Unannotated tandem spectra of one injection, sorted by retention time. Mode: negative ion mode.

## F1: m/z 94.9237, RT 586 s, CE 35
76.9688 100
94.9238 2

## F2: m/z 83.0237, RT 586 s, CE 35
66.9581 2
83.0238 100

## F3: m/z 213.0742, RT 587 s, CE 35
63.9612 10
64.9690 21
65.9684 1
92.0493 3
93.0527 3
136.0427 3
137.0462 2
141.0006 3
142.0041 5
147.0999 8
149.1155 12
156.0114 2
157.0153 2
213.0780 100

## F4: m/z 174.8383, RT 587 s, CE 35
78.9176 42
80.9156 51
174.8384 100

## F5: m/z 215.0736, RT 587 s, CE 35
65.9570 11
66.9649 21
78.9176 16
80.9156 15
134.8642 15
136.8616 6
142.9962 4
143.9999 5
144.0080 7
147.0998 8
149.1155 13
188.8791 36
189.8799 3
215.0736 100

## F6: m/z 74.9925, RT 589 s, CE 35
59.9660 1
74.9926 100

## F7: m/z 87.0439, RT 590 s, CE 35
68.0185 5
73.0112 5
79.9341 5
87.0439 100

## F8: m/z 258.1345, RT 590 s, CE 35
78.9176 6
80.9155 5
81.0333 8
83.0490 93
112.0757 4
130.0863 20
145.0494 6
176.8167 6
178.8146 8
214.9135 6
221.8423 4
232.8293 6
240.1240 7
258.1347 100

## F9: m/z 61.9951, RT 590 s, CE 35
61.9872 100
61.9952 23

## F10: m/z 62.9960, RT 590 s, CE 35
60.9919 1
62.9961 100

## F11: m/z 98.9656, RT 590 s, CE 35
60.9919 100
64.0848 82
64.9420 76
64.9494 68
64.9707 63
82.0728 74
87.0866 71

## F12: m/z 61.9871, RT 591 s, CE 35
61.9871 100
61.9951 22

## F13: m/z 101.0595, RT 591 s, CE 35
58.0160 8
73.0283 11
74.9927 23
86.9908 8
92.9562 9
101.0595 100

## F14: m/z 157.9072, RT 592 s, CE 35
61.9871 100
92.0493 2
157.9073 66

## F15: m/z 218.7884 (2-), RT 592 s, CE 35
53.7043 1
72.9482 1
78.9176 37
80.9156 33
106.9515 1
107.6652 1
111.0860 1
144.8692 1
192.8736 9
194.3257 1
218.7884 100
248.4195 1
271.6419 1
286.3084 1

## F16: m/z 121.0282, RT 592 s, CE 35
65.0133 17
65.9973 53
67.0718 17
72.9959 12
73.0116 12
73.0319 20
83.0705 13
93.0335 88
119.0313 13
121.0284 100

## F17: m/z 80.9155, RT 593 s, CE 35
80.9156 100
80.9639 1
81.0446 1

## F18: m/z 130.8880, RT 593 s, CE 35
130.8882 100
131.0351 2

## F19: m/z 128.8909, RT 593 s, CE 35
128.8910 100

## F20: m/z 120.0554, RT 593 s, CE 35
60.0172 3
61.9871 18
65.0134 3
67.0634 2
70.0597 2
70.0821 2
79.0290 4
107.1008 2
108.0985 2
120.0555 100

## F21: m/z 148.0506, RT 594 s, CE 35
53.0096 13
64.0552 17
65.0133 35
87.9388 14
92.0494 31
105.0444 19
106.0398 34
140.9034 15
146.0965 41
148.0506 100

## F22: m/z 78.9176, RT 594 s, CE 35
78.9176 100

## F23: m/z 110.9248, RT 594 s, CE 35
58.0287 1
58.0559 1
65.8839 1
94.9116 1
110.9249 100

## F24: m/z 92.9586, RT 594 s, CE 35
65.0133 27
65.0383 6
65.9973 13
66.9065 4
73.0103 13
73.0319 4
74.9895 7
85.0638 4
92.9587 100

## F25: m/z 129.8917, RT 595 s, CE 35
65.0133 3
89.0133 1
129.8919 100

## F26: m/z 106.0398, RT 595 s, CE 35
59.9953 3
64.0180 10
65.0133 16
73.9311 1
73.9482 1
79.0289 1
93.0033 1
106.0399 100

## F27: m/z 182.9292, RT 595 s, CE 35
61.9871 100
78.9176 3
80.9156 3
182.9293 46

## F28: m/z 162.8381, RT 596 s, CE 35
80.9156 2
82.0397 1
121.0508 3
136.0506 1
162.8382 100

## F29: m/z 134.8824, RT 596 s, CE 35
99.9246 3
134.8825 100

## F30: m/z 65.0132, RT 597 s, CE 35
64.0055 3
64.9690 2
65.0133 100

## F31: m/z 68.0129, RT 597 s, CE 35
50.0024 33
52.3849 1
55.8365 1
61.4673 1
62.5711 1
63.1595 2
63.9753 1
64.0166 2
64.1473 1
65.9974 3
68.0130 100

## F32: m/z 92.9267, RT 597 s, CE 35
50.9155 2
65.0133 15
65.9972 4
73.0103 6
74.9895 2
79.9283 2
92.9268 100

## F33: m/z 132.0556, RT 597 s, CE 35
64.0180 10
65.0133 18
67.0289 79
81.0445 25
91.0289 100
105.0446 34
132.0556 89

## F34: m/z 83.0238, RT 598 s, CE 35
56.0004 1
66.9581 1
68.0004 1
83.0238 100

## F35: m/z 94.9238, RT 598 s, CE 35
76.9688 100
94.9238 4

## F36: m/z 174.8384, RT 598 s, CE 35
78.9176 43
80.9156 53
174.8383 100

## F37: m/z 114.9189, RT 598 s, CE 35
56.9321 2
57.0731 2
70.0270 2
71.0126 2
71.0490 4
72.8902 3
72.8926 2
76.0515 2
78.9176 8
114.9192 100

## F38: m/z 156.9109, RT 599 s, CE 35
61.9871 100
78.9176 3
80.9156 5
93.0527 8
130.0400 5
156.9110 37

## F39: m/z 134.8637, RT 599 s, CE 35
99.9245 1
134.8643 100

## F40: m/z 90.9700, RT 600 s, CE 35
50.0024 17
53.0291 1
59.9660 4
64.0180 4
65.0134 2
66.9892 1
72.9457 1
74.9896 22
75.9612 2
90.9701 100

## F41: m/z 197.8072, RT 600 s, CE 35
61.9871 3
160.8412 41
162.8382 100
171.0670 2
197.8074 70

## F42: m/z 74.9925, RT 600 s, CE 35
59.9661 1
74.9925 100

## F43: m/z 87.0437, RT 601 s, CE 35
50.9388 6
61.9481 6
67.0640 7
73.0233 7
87.0439 100

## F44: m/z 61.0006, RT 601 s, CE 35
60.9919 100

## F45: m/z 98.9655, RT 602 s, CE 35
50.9778 100

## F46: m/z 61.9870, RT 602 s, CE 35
61.9871 100
61.9951 16

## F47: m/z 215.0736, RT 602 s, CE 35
65.9570 11
66.9649 20
92.0493 3
93.0527 4
94.9796 6
142.9149 14
142.9964 3
143.9999 6
144.0080 9
147.0999 8
149.1156 14
188.8791 77
189.8799 7
215.0736 100

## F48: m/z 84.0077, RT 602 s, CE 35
50.4990 100
54.0296 73
55.2042 98
62.0540 75
64.2546 93
64.6735 80
69.3830 86
71.1883 83

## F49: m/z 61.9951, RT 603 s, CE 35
61.9871 100
61.9951 15

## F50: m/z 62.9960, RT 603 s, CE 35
62.9961 100

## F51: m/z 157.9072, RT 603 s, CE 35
61.9871 100
157.9073 68

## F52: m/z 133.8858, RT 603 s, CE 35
65.0134 1
65.9973 1
72.8793 1
83.8709 1
91.0292 1
92.0131 1
107.0238 3
107.0349 1
133.8860 100

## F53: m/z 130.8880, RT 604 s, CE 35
130.8881 100
131.0354 1

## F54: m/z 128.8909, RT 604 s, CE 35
128.8911 100

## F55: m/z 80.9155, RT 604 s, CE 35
80.9156 100
80.9640 1
81.0446 1

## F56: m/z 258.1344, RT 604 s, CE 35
81.0333 8
83.0490 82
112.0755 6
126.0548 4
127.0390 4
130.0862 20
145.0496 8
146.8655 4
214.9136 19
221.8413 3
239.9139 9
240.1240 5
240.9105 8
258.1346 100

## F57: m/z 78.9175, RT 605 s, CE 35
78.9176 100

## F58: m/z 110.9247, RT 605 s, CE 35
56.9118 1
68.0131 1
69.0253 1
106.0146 1
110.9248 100

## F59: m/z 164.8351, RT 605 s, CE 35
61.9871 4
72.8995 1
82.0398 5
110.9245 2
121.0283 5
149.0085 4
164.8355 100

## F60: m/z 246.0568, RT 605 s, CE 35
79.9562 6
90.0870 2
128.8909 3
129.8919 3
130.8882 6
159.0579 2
166.0535 73
187.8830 2
190.0125 3
196.0643 100
219.7682 4
246.0570 14

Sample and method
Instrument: Q Exactive
Study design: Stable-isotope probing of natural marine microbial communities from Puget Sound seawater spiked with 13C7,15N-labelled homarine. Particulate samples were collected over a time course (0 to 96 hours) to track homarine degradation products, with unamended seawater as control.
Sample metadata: latitude and longitude as deposited: 48.15 N, 123.01 W; time: 0 hours; material: marine particulate matter on filter; treatment: unamended control (no labelled homarine); setting: Puget Sound seawater, 8 m depth, summer; method: HILIC negative mode DDA
Study: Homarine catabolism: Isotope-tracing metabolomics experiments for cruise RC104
